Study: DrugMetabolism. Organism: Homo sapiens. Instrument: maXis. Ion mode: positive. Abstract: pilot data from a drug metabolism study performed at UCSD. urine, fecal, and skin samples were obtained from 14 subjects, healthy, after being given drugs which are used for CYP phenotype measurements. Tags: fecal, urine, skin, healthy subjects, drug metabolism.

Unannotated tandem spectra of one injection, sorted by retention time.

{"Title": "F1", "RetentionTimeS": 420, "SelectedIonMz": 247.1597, "ms2": [[124.086, 100], [125.089, 21], [206.139, 14], [165.117, 12], [80.946, 10], [232.870, 9], [129.939, 8], [161.118, 7], [148.087, 6], [189.110, 6], [212.844, 6]]}

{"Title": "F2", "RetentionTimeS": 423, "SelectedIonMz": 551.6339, "ms2": [[551.633, 100], [327.881, 13], [82.945, 12], [198.861, 11], [280.118, 10], [324.895, 10], [471.052, 10], [252.138, 10], [391.848, 10], [222.843, 9], [146.937, 9], [270.982, 9], [389.236, 9], [316.853, 8], [266.895, 8], [365.192, 8], [211.149, 8], [175.032, 7], [133.087, 7], [139.967, 7], [468.344, 7], [382.076, 7], [549.395, 6], [242.845, 5], [549.330, 4], [318.095, 4]]}

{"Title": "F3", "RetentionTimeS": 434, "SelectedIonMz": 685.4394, "ms2": [[685.435, 100], [241.087, 12], [429.097, 12], [550.924, 12], [118.968, 8], [432.077, 8], [422.112, 7], [579.982, 7], [256.908, 7], [257.925, 7], [279.031, 7], [206.902, 7], [233.082, 7], [312.777, 7], [355.067, 7], [448.766, 7], [507.828, 7], [337.067, 7], [268.899, 6], [367.770, 6], [483.039, 6], [682.627, 6], [80.947, 6], [284.916, 6], [517.919, 6], [140.070, 6], [204.068, 6], [296.860, 6]]}

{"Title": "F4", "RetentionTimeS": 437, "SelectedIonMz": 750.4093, "ms2": [[709.377, 100], [711.383, 55], [710.386, 29], [712.384, 29], [216.922, 11], [218.918, 10], [693.352, 10], [243.955, 9], [220.974, 8], [437.198, 8], [275.964, 7], [559.517, 7], [747.513, 7], [244.846, 7], [570.960, 7], [283.962, 7], [479.755, 7], [354.982, 6], [575.445, 6], [173.157, 6], [480.840, 6], [542.708, 6], [414.143, 6], [365.143, 6], [371.820, 6], [396.825, 6], [412.997, 6], [559.999, 6]]}

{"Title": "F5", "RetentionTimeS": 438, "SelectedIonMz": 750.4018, "ms2": [[709.385, 100], [710.390, 81], [711.377, 79], [712.376, 49], [693.352, 14], [294.949, 12], [331.144, 11], [437.193, 10], [388.902, 9], [404.964, 9], [216.918, 8], [682.687, 8], [715.109, 8], [750.394, 8], [522.393, 8], [673.043, 8], [498.146, 7], [431.873, 7], [524.778, 7], [260.839, 7], [326.965, 7], [410.848, 7], [583.958, 7], [585.806, 7], [631.511, 7], [708.402, 7], [254.826, 6], [685.112, 6]]}

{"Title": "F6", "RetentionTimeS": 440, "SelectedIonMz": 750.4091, "ms2": [[709.384, 100], [711.380, 81], [710.392, 50], [712.385, 28], [693.350, 23], [694.350, 14], [713.390, 13], [387.209, 12], [311.034, 11], [442.300, 10], [485.111, 8], [225.003, 8], [225.158, 8], [571.237, 8], [403.188, 7], [631.394, 7], [335.921, 7], [676.062, 7], [249.855, 7], [353.093, 7], [516.724, 7], [175.035, 6], [406.808, 6], [431.111, 6], [532.469, 6], [655.302, 6], [148.934, 6], [677.259, 6]]}

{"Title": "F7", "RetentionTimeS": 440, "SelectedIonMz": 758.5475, "ms2": [[184.075, 100], [125.000, 11], [183.999, 11], [266.901, 8], [185.078, 7], [333.774, 7], [484.040, 7], [488.898, 6], [572.741, 6], [161.992, 6], [590.981, 6], [313.264, 6], [346.879, 6], [714.690, 6], [158.963, 5], [206.893, 5], [654.462, 5], [243.845, 5], [544.865, 5], [587.441, 5], [590.882, 5], [301.907, 5], [381.090, 5], [217.070, 5], [496.341, 5], [410.844, 4], [648.387, 4], [672.956, 4]]}

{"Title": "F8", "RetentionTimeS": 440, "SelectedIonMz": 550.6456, "ms2": [[298.344, 100], [319.994, 70], [383.764, 69], [267.933, 61], [427.175, 61], [80.951, 59], [547.407, 59], [225.007, 56], [299.349, 54], [226.947, 52], [227.094, 52], [196.867, 50], [218.022, 50], [294.680, 50], [254.059, 46], [296.732, 46], [439.929, 46], [469.792, 44], [203.979, 41], [258.919, 41], [389.290, 41], [426.851, 41], [496.144, 41], [107.965, 39], [216.927, 39], [268.832, 39]]}

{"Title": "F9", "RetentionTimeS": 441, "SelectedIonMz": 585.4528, "ms2": [[585.451, 100], [216.921, 39], [80.948, 32], [583.494, 28], [259.998, 25], [210.073, 23], [256.818, 23], [452.781, 23], [333.142, 22], [257.946, 21], [565.501, 20], [197.069, 19], [515.215, 19], [384.959, 18], [564.977, 18], [546.855, 18], [182.969, 17], [252.914, 17], [468.813, 17], [415.949, 16], [349.804, 15], [421.863, 15], [208.895, 15], [468.712, 15], [282.281, 14], [316.745, 14], [351.928, 14], [380.766, 14]]}

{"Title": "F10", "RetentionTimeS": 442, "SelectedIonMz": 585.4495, "ms2": [[585.449, 100], [299.140, 26], [162.020, 25], [216.923, 22], [187.997, 21], [111.886, 19], [263.162, 18], [384.014, 18], [182.892, 18], [583.249, 16], [293.121, 15], [308.814, 15], [438.851, 15], [289.103, 13], [370.890, 12], [299.276, 12], [271.007, 12], [392.924, 12], [136.054, 11], [368.914, 11], [468.740, 11], [248.859, 10], [281.863, 10], [458.945, 10], [470.903, 10], [457.238, 10], [324.816, 9], [529.374, 9]]}

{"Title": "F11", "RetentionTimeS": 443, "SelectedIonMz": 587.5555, "ms2": [[587.548, 100], [585.460, 22], [255.978, 12], [226.952, 11], [125.987, 10], [585.395, 10], [200.858, 8], [80.945, 8], [343.979, 8], [516.967, 7], [586.044, 7], [248.987, 6], [454.969, 6], [387.044, 6], [402.734, 6], [583.260, 5], [123.039, 5], [158.953, 5], [266.843, 5], [352.891, 5], [412.374, 5], [470.834, 5], [585.529, 5], [499.702, 4]]}

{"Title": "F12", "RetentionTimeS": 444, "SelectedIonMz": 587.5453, "ms2": [[587.553, 100], [585.448, 13], [216.922, 12], [302.973, 9], [422.762, 8], [473.257, 8], [584.431, 8], [245.933, 7], [140.064, 7], [398.828, 7], [200.955, 7], [326.876, 7], [156.015, 7], [223.891, 6], [421.883, 6], [148.981, 6], [224.016, 5], [249.925, 5], [585.562, 5], [275.022, 5], [582.964, 5], [193.146, 5], [248.883, 5], [392.784, 5], [297.020, 4], [380.826, 4], [430.919, 4], [175.035, 4]]}

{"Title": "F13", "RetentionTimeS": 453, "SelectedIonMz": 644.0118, "ms2": [[644.010, 100], [577.213, 14], [240.846, 14], [415.667, 14], [542.923, 11], [244.835, 11], [537.487, 10], [471.336, 10], [484.669, 10], [477.087, 9], [609.818, 9], [612.809, 8], [162.918, 8], [189.012, 8], [628.216, 8], [115.970, 7], [242.839, 7], [529.322, 7], [552.725, 7], [573.207, 7], [429.071, 6], [454.761, 6], [530.721, 5], [320.823, 5]]}

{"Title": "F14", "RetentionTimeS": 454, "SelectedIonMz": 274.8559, "ms2": [[229.994, 100], [236.880, 99], [250.941, 62], [264.875, 50], [193.974, 50], [211.981, 47], [210.951, 40], [230.956, 40], [99.986, 38], [246.862, 35], [254.890, 34], [270.855, 33], [250.905, 32], [248.904, 27], [248.965, 27], [172.865, 25], [249.865, 24], [218.867, 24], [228.857, 22], [240.165, 22], [228.961, 20], [226.899, 19], [194.144, 18], [202.105, 18], [241.042, 17], [253.971, 17], [257.149, 17], [118.008, 17]]}

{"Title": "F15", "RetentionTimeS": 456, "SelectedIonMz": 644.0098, "ms2": [[644.016, 100], [570.357, 12], [576.734, 11], [330.856, 11], [546.097, 10], [641.990, 10], [184.983, 10], [376.850, 10], [221.016, 9], [579.217, 9], [252.271, 9], [328.742, 9], [158.890, 9], [188.912, 8], [350.825, 8], [267.263, 8], [569.201, 8], [392.819, 8], [308.848, 7], [459.756, 7], [602.660, 7], [529.199, 7], [534.674, 7], [266.881, 6], [483.726, 6], [555.720, 6], [388.728, 5], [412.123, 5]]}
